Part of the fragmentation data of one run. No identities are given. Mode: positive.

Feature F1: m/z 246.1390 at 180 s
84.084 6
85.026 75
85.032 100
86.028 10
91.055 6
99.040 6
109.068 10
114.123 9
118.068 8
129.076 9
132.050 14
133.025 6
133.059 6
144.107 12
145.110 9
146.105 6
146.887 6
147.068 6
148.032 7
148.111 6
158.079 11
164.096 6
165.067 6
165.079 6
169.025 6
175.058 6
185.089 6
186.133 6
187.091 10
188.096 11
191.009 10
200.082 12
204.104 6
215.061 6
228.146 10
229.062 15

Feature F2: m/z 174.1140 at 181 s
53.934 1
55.054 1
69.071 7
73.067 1
79.053 2
91.052 5
91.059 1
92.906 2
93.077 1
95.090 4
95.099 1
101.042 2
104.049 7
104.060 7
105.057 6
117.054 4
117.063 2
128.046 3
129.043 2
130.051 2
131.055 8
131.064 1
132.045 1
132.068 11
133.053 35
144.076 3
145.077 1
146.057 3
146.074 3
146.089 1
156.138 4
157.058 1
158.103 2
159.053 7
159.063 5
160.063 100

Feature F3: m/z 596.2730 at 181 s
81.037 5
108.045 6
127.039 5
140.076 7
159.064 5
176.057 3
190.118 3
222.150 100
223.150 12
237.120 3
240.158 27
241.166 4
258.167 19
258.181 5
259.170 6
276.178 3
285.062 3
288.116 4
303.109 5
371.093 3
384.204 10
389.749 4
402.181 5
416.218 3
416.234 6
417.230 3
420.221 3
447.208 3
457.663 5
458.905 6
546.170 3
561.189 3
567.249 4
578.283 61
579.281 5
579.300 5

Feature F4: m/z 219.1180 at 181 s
81.046 22
82.047 1
82.065 2
83.086 1
92.050 2
94.030 2
94.067 1
108.067 3
109.077 100
110.079 4
110.085 2
115.055 1
119.050 1
119.061 4
137.072 61
138.056 21
138.077 5
147.107 1
173.101 1
201.044 1
201.055 2

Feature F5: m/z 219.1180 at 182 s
81.046 28
82.058 1
82.065 2
82.069 1
83.086 4
92.044 2
92.051 4
94.030 1
94.070 3
108.069 8
108.080 1
109.076 100
110.066 2
110.075 2
110.082 5
115.052 1
119.060 4
137.072 64
138.055 36
138.075 5
141.014 1
171.052 1
175.061 1

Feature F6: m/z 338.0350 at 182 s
101.018 36
101.023 12
103.061 4
117.057 18
117.069 7
141.075 3
145.053 100
146.053 6
146.067 7
147.023 58
148.029 4
163.098 4
164.078 12
177.026 6
177.063 4
177.071 3
177.133 3
188.026 3
192.054 19
199.056 3
200.005 4
203.045 6
207.114 12
212.068 8
213.068 9
214.055 3
221.011 3
224.089 3
227.019 3
258.128 4
263.068 3
277.125 6
279.150 4
293.079 3
302.189 3
321.178 6

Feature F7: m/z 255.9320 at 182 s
83.051 2
83.088 3
86.094 2
96.044 5
97.049 2
102.046 24
102.055 4
103.057 5
108.068 2
111.045 4
111.077 2
112.109 5
112.117 10
115.036 2
120.979 2
121.047 2
121.082 2
128.048 10
129.054 35
129.060 100
130.059 10
131.048 2
151.086 2
157.056 3
164.094 3
175.059 2
191.142 2
191.976 2
198.088 2
211.051 2
213.026 2
213.069 2
218.987 2
220.161 2
224.076 3
229.065 2

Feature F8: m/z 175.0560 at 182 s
65.043 2
83.087 2
91.057 1
94.059 1
94.066 5
102.045 2
104.046 2
104.052 6
105.054 3
105.060 10
109.065 1
110.067 3
113.026 1
116.049 3
117.059 4
118.064 3
128.053 2
129.048 1
131.062 3
132.048 3
132.069 3
133.052 22
134.050 1
134.082 1
141.042 2
142.053 3
146.100 1
147.099 2
148.075 3
158.057 3
159.057 14
160.063 100
161.067 15
162.046 1
168.022 2
175.059 1

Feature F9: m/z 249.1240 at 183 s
91.056 100
107.086 10
108.048 10
110.059 10
121.078 31
123.095 12
131.056 11
131.062 13
132.048 20
133.037 11
135.050 15
136.096 17
146.101 29
147.040 11
148.045 20
149.072 50
149.080 14
150.057 32
151.056 10
158.095 34
158.107 12
163.008 10
165.068 11
167.047 14
167.080 42
168.063 37
168.089 11
175.052 10
185.072 11
189.140 21
203.038 18
214.159 24
216.063 14
222.068 11
222.092 14
232.038 14

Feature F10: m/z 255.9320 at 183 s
55.058 3
71.048 3
82.050 2
83.086 2
95.060 3
98.100 4
101.041 2
102.045 4
102.051 6
105.073 2
112.115 5
113.120 2
129.058 100
129.103 3
130.057 3
130.064 6
133.977 2
135.003 2
147.047 3
147.090 3
147.127 2
163.098 3
164.110 3
173.033 2
182.981 3
183.158 4
185.081 2
192.159 3
193.098 2
211.082 3
213.081 2
219.146 8
220.158 9
225.065 3
237.165 3
239.127 3

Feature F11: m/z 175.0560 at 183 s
72.989 3
77.036 1
79.059 3
89.035 2
91.058 2
92.056 2
94.068 16
104.053 5
105.058 7
105.066 2
107.048 2
114.036 1
116.981 3
117.061 3
118.042 1
118.065 2
132.046 3
132.058 2
132.069 9
133.051 22
133.062 5
133.073 3
134.050 4
134.102 1
134.163 1
141.044 3
144.046 1
145.048 1
146.056 3
146.066 2
159.056 15
160.064 100
160.072 23
161.057 2
161.068 12
161.093 1

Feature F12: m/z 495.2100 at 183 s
159.093 1
213.150 2
215.156 3
299.175 1
315.172 33
316.175 4
333.185 2
477.222 100
477.274 1
478.224 23

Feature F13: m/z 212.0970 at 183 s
83.084 5
84.040 12
84.047 19
84.959 6
84.967 14
85.029 34
86.037 4
88.956 2
95.020 5
96.089 5
102.007 3
102.057 10
103.060 3
108.085 3
112.036 4
116.954 3
122.067 5
128.056 4
130.008 3
130.052 100
130.960 5
131.058 6
140.050 15
148.020 8
152.057 3
166.100 3
166.136 4
167.066 8
170.028 3
176.041 4
178.026 5
178.056 4
180.075 3
184.060 3
194.073 3
195.069 6

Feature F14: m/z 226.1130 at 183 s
77.002 3
79.022 2
81.073 3
96.080 1
97.078 2
98.100 2
98.996 3
100.113 3
100.119 2
108.046 1
112.114 3
116.048 2
116.055 4
125.004 2
126.055 5
129.013 4
135.011 5
135.115 2
140.111 1
144.066 11
144.078 3
144.988 3
145.061 2
146.005 7
155.064 3
162.053 2
163.001 8
163.010 19
168.060 2
168.074 2
182.059 2
190.997 100
194.076 3
208.004 2
211.068 2
222.823 2

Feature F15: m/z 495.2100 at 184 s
215.162 3
233.093 1
299.179 1
315.172 28
316.171 2
316.184 2
333.111 1
333.182 3
477.224 100
478.225 19
478.245 6

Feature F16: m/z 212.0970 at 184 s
83.083 12
83.088 8
84.047 37
84.960 5
85.026 30
85.031 13
88.950 6
88.961 4
95.010 7
95.084 4
102.049 3
102.059 16
110.981 6
111.045 4
112.071 6
114.050 4
119.059 4
129.016 9
130.049 100
131.048 5
131.928 4
138.087 4
138.933 3
140.050 14
142.044 5
148.910 3
155.061 4
156.061 4
156.082 4
167.000 4
172.097 6
184.077 6
185.042 4
194.063 4
195.062 5
195.150 4

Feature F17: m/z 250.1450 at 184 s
91.055 100
106.068 17
115.056 13
119.049 36
122.055 15
122.068 23
133.065 18
135.049 11
135.055 16
144.079 16
150.047 16
150.062 53
158.094 37
158.103 25
158.118 26
158.127 17
159.097 19
159.108 24
164.050 18
165.071 29
168.057 14
168.065 16
172.109 27
172.118 12
174.135 20
175.033 12
175.138 16
176.061 13
190.988 15
191.038 12
204.101 14
205.076 13
207.065 15
214.113 12
214.158 34
232.172 13

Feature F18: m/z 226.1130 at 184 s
77.003 2
98.063 4
100.114 6
106.073 3
107.011 5
110.093 3
116.056 3
119.015 2
119.020 2
120.954 2
121.094 3
122.099 2
126.020 2
126.057 2
137.976 2
141.049 3
141.057 2
142.045 2
144.064 10
144.075 5
144.986 2
144.993 6
146.004 4
146.011 1
149.019 4
162.996 5
163.007 22
168.061 5
177.996 2
182.077 2
190.999 100
208.012 2
209.076 2
209.180 2
212.079 2
217.068 2

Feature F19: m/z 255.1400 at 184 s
83.088 3
97.018 3
107.060 10
107.072 4
108.065 4
108.074 3
110.095 4
121.075 10
121.082 4
124.042 3
125.987 6
129.057 8
146.055 3
150.923 5
155.127 6
156.101 4
162.060 4
163.133 6
172.145 4
175.124 3
182.057 4
186.072 3
188.051 4
191.152 32
192.157 4
195.147 5
196.990 4
200.077 3
219.033 3
219.149 100
220.134 3
220.153 20
227.024 4
227.091 4
237.157 21
237.201 3

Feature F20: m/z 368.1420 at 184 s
96.046 3
112.109 3
135.046 3
147.046 3
148.047 4
148.060 14
152.073 4
155.040 3
160.062 4
170.105 3
175.041 5
176.055 3
178.165 4
189.137 4
192.040 6
192.049 3
204.034 3
204.049 3
219.066 2
220.073 20
221.082 49
230.218 3
247.154 2
249.161 2
263.098 3
263.116 3
277.090 4
278.075 4
286.088 3
305.089 3
309.097 100
310.098 17
310.116 5
322.172 3
332.155 2
350.073 5

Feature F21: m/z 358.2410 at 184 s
99.031 6
100.075 8
100.113 80
101.121 6
114.091 75
117.138 11
181.019 6
193.139 6
196.168 54
209.164 11
210.168 7
213.197 100
214.199 12
214.210 22
222.158 10
223.139 7
224.993 6
227.182 16
228.166 23
229.166 11
230.218 11
232.966 13
243.155 13
249.871 6
261.031 18
293.068 6
313.117 6
322.109 11
322.249 52
323.101 6
323.260 8
323.269 9
340.264 54
341.243 7
341.262 11
342.255 7

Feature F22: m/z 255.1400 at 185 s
81.069 11
94.074 7
107.061 13
107.066 10
107.084 7
108.067 9
108.073 7
108.082 12
109.072 25
120.981 7
121.082 19
133.033 8
144.079 7
145.080 10
148.108 13
150.094 8
152.011 6
158.068 7
161.040 7
168.080 10
170.155 8
173.120 8
175.128 11
179.123 11
191.153 47
196.060 17
198.148 7
211.049 9
211.193 8
219.146 80
219.156 100
220.154 25
224.094 9
237.161 59
238.168 9
240.031 11

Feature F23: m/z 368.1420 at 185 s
127.085 5
135.048 8
145.020 3
157.048 4
160.054 6
174.059 3
175.038 3
176.049 4
176.074 5
177.055 5
185.045 4
189.063 5
192.043 10
220.059 3
220.073 10
221.081 51
221.095 8
221.145 5
236.063 6
240.091 3
248.118 5
251.144 6
263.948 5
265.147 5
280.042 4
309.098 100
309.118 13
309.170 4
310.097 18
310.120 5
315.107 3
322.140 3
326.176 3
350.213 3
351.143 5
351.189 5

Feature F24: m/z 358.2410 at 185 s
97.067 8
100.114 100
107.053 7
114.089 11
114.097 27
117.139 9
145.082 9
183.128 7
190.056 6
196.164 8
196.174 26
209.166 12
213.197 93
214.204 19
215.147 7
226.063 9
226.106 7
227.067 7
228.183 7
230.220 33
236.106 13
245.100 7
245.194 11
265.058 9
276.085 10
276.103 7
277.095 7
298.171 7
322.241 14
322.255 30
322.274 8
323.075 9
340.165 7
340.261 14
341.243 12
341.261 12

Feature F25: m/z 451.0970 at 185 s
113.071 45
129.056 34
141.075 54
169.075 38
193.048 73
197.097 35
218.041 45
219.071 43
244.168 39
275.096 53
327.211 47
330.158 88
331.173 80
334.066 59
340.919 43
343.205 43
345.073 35
347.138 53
347.169 46
352.101 35
361.187 85
371.164 35
373.199 37
378.093 38
379.119 42
381.180 35
389.158 35
390.145 37
391.183 54
392.192 35
400.063 45
407.096 70
408.094 43
432.226 35
434.213 100
434.230 42

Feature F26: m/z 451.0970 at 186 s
69.034 33
98.096 43
109.019 36
145.055 30
154.055 41
171.100 37
185.101 36
186.092 30
209.104 45
219.065 69
229.153 36
236.130 32
258.128 40
258.173 70
279.108 40
280.154 45
287.029 36
289.124 50
290.167 30
297.029 31
302.058 33
327.899 33
331.145 31
361.209 37
363.099 30
363.159 32
399.036 34
405.175 66
405.191 100
407.089 33
412.702 32
415.212 32
415.990 46
416.099 45
433.093 37
434.182 48

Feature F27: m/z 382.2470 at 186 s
83.087 18
100.113 100
108.089 12
112.116 19
127.047 16
127.076 11
140.038 7
151.101 8
166.113 10
171.053 7
172.112 8
172.131 17
174.955 8
190.128 7
207.039 14
208.132 15
209.125 9
218.053 8
228.035 8
237.080 18
248.102 8
248.134 13
253.158 14
255.027 13
255.069 8
283.098 13
286.046 7
290.081 9
302.061 10
322.134 8
323.202 16
324.043 8
337.214 8
338.093 13
365.049 9
365.180 12

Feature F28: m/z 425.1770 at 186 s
87.078 6
114.102 13
131.134 10
147.051 7
189.067 6
192.039 5
205.047 16
205.056 7
206.056 6
207.070 16
219.105 6
249.076 35
260.092 5
263.048 7
263.065 9
263.087 17
277.141 5
290.175 5
291.186 8
293.179 6
295.079 12
307.184 7
315.070 13
318.175 5
319.181 6
321.157 16
322.170 6
335.167 14
335.181 18
336.180 100
337.183 22
337.197 23
338.188 8
352.996 5
384.930 5
408.174 9

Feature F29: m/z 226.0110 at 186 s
107.012 2
119.011 1
126.056 2
129.076 1
134.017 1
135.011 2
141.047 1
144.063 2
144.993 4
146.009 1
155.068 1
163.003 17
168.057 1
182.073 2
190.998 100

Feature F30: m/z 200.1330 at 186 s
55.933 7
65.968 12
71.930 6
72.935 9
72.940 10
72.944 7
80.932 6
81.071 8
82.002 10
100.114 12
103.036 7
112.115 26
116.040 17
116.929 16
117.059 7
126.031 15
130.053 14
137.968 8
141.045 7
142.054 19
145.077 11
146.006 11
154.084 7
155.073 25
156.048 9
156.075 7
157.063 15
157.080 7
158.048 44
159.063 19
167.080 20
171.058 11
173.023 21
173.067 7
182.100 10
186.043 100

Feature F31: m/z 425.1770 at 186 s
70.062 9
114.105 10
151.129 8
159.012 8
172.145 13
205.052 17
206.052 9
207.065 14
247.115 16
249.080 27
250.070 7
251.068 14
257.163 12
263.061 11
263.085 29
263.104 10
279.150 8
290.172 13
294.161 9
295.080 10
300.032 10
307.175 11
316.055 8
318.167 12
318.178 11
319.156 8
321.153 11
335.173 20
336.178 100
337.176 16
337.191 56
407.137 9
407.185 8
408.179 13
409.184 14
412.296 14

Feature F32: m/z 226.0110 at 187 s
77.003 2
79.016 1
107.016 3
116.054 1
135.005 2
135.015 3
141.050 2
144.065 3
144.986 2
144.996 6
152.107 1
163.003 17
168.054 3
168.065 2
190.998 100

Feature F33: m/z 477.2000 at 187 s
77.049 7
97.038 7
159.078 14
160.029 6
160.077 6
167.078 9
180.076 9
191.032 6
203.049 8
215.132 6
215.160 12
222.082 11
230.116 10
236.099 8
253.989 8
272.057 10
277.962 8
293.177 12
294.115 10
299.177 12
299.189 10
308.055 8
315.169 100
316.023 12
316.230 7
322.231 6
346.178 8
351.092 9
379.056 9
406.204 13
413.110 7
424.139 10
433.112 23
460.151 6
460.245 7
469.079 11

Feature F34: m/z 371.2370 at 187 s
83.087 7
100.110 8
100.117 10
107.059 8
111.048 9
114.090 100
114.096 39
116.070 10
128.069 19
128.093 7
130.052 14
157.118 12
163.003 12
169.146 13
192.120 8
195.160 9
202.091 8
206.118 8
210.144 8
210.155 17
213.130 15
224.130 16
227.172 19
227.179 56
236.111 7
240.173 7
243.145 15
243.159 10
256.085 7
261.162 13
308.029 9
326.063 9
336.217 11
353.034 7
353.093 9
353.209 26

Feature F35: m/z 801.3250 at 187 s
141.052 2
160.077 1
263.131 1
314.094 1
315.181 1
333.165 1
362.086 1
394.167 1
395.151 2
427.120 1
493.199 1
495.231 3
496.469 1
496.698 2
518.124 1
557.091 1
569.264 1
584.110 1
587.017 1
612.198 2
642.066 1
646.400 1
661.177 4
675.154 1
680.225 1
682.087 1
720.725 1
745.361 1
756.198 2
758.356 1
761.180 1
761.766 1
783.330 8
784.279 1
790.305 2
801.332 100

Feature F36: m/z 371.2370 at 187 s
92.052 6
100.076 11
111.047 10
114.091 100
125.040 5
128.068 14
128.081 5
133.055 5
147.035 7
148.095 5
171.078 8
196.053 7
196.063 5
203.063 5
206.120 5
206.129 5
210.141 11
210.151 20
212.132 6
217.114 5
224.125 10
226.206 7
227.172 23
227.180 80
228.183 5
243.149 6
244.105 6
244.197 9
244.204 5
261.161 10
273.122 5
295.071 9
333.117 5
343.063 5
353.212 15
354.095 8

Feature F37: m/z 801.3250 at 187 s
73.087 1
114.063 1
130.160 1
147.080 1
222.086 1
255.150 1
315.174 3
336.182 1
345.191 1
345.995 1
367.115 1
477.157 1
477.221 2
478.179 1
495.259 1
505.209 1
512.190 1
557.204 1
583.593 2
621.274 2
628.287 1
629.272 1
636.625 1
662.606 1
677.211 2
686.211 1
697.496 1
747.328 1
748.908 1
783.309 2
783.331 3
784.178 1
784.271 1
784.343 6
786.192 1
801.333 100

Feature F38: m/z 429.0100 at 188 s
72.086 11
85.032 7
90.967 29
125.060 11
148.010 8
153.067 12
163.082 8
176.065 13
185.141 11
191.082 10
194.027 15
213.074 8
216.048 7
219.024 100
221.092 9
235.140 25
235.152 23
240.118 13
253.146 17
253.157 64
253.172 8
254.171 24
267.025 45
268.140 22
268.155 26
279.099 13
285.168 7
307.170 7
337.146 9
368.111 11
369.081 7
370.091 14
385.117 8
393.069 10
394.180 13
394.312 10

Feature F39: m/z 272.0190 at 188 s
142.051 3
168.053 3
168.064 2
169.077 3
182.071 4
200.028 6
201.037 4
226.044 100
227.048 13
228.059 6
244.055 9
254.044 2

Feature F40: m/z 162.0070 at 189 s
75.023 2
77.039 5
77.046 1
89.040 3
90.047 2
91.054 28
92.057 2
101.039 34
102.037 2
102.044 3
102.056 1
103.055 2
116.049 2
117.058 37
118.065 58
119.067 2
119.075 2
128.050 100
129.056 12
130.067 24
131.065 1

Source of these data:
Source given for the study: cover crops
Study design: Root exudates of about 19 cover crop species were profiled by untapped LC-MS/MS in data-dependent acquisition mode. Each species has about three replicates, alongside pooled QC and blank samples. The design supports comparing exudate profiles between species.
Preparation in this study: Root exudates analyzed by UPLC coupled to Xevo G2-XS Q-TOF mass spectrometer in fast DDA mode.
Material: root exudate
Title: CoverCrop RootExudates LCMS/MS DDA
Accession: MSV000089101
